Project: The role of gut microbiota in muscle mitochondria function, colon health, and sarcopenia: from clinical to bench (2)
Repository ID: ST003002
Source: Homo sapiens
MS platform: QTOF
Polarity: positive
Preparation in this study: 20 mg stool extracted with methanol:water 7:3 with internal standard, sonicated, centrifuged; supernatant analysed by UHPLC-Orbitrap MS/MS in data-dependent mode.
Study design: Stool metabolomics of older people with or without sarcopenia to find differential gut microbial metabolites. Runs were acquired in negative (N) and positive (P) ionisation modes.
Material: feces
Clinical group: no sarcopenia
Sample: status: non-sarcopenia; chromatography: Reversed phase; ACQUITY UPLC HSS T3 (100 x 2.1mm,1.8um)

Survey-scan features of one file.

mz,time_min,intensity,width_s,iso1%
378.2,5.22,3.1e2,4,-
81.1,5.23,4.7e2,3,-
347.2,5.23,4.7e2,21,-
95.1,5.24,4.2e2,8,-
573.2,5.24,4.1e2,4,-
207.2,5.24,3.5e2,6,-
103.0,5.24,2.4e2,5,-
261.1,5.25,3.0e2,4,-
241.0,5.25,2.6e2,12,-
158.0,5.26,3.1e2,5,-
295.2,5.26,4.2e2,2,-
127.1,5.26,3.3e2,6,-
211.2,5.27,4.5e2,22,-
269.2,5.27,3.1e2,4,-
141.1,5.27,2.4e2,4,-
81.0,5.29,4.6e2,6,-
165.0,5.29,4.2e2,2,-
431.1,5.30,1.2e3,4,-
377.1,5.30,1.1e3,4,-
206.0,5.30,5.6e2,4,-
717.4,5.30,4.3e2,2,-
255.2,5.30,4.2e2,44,-
379.1,5.30,3.2e2,2,-
173.1,5.31,7.7e2,3,-
393.1,5.31,6.4e2,2,-
331.0,5.31,5.6e2,3,-
108.0,5.31,4.3e2,9,-
268.1,5.31,3.8e2,3,-
325.0,5.31,1.4e3,4,-
208.1,5.31,1.4e3,3,-
227.1,5.31,1.1e3,3,-
475.1,5.31,6.0e2,2,-
283.2,5.31,3.3e2,7,-
215.1,5.32,3.3e2,2,-
210.1,5.33,9.9e2,3,-
335.2,5.33,9.1e2,3,-
338.2,5.34,1.1e3,4,-
389.2,5.34,4.6e2,3,-
295.2,5.34,3.5e2,10,-
356.2,5.35,1.4e3,4,-
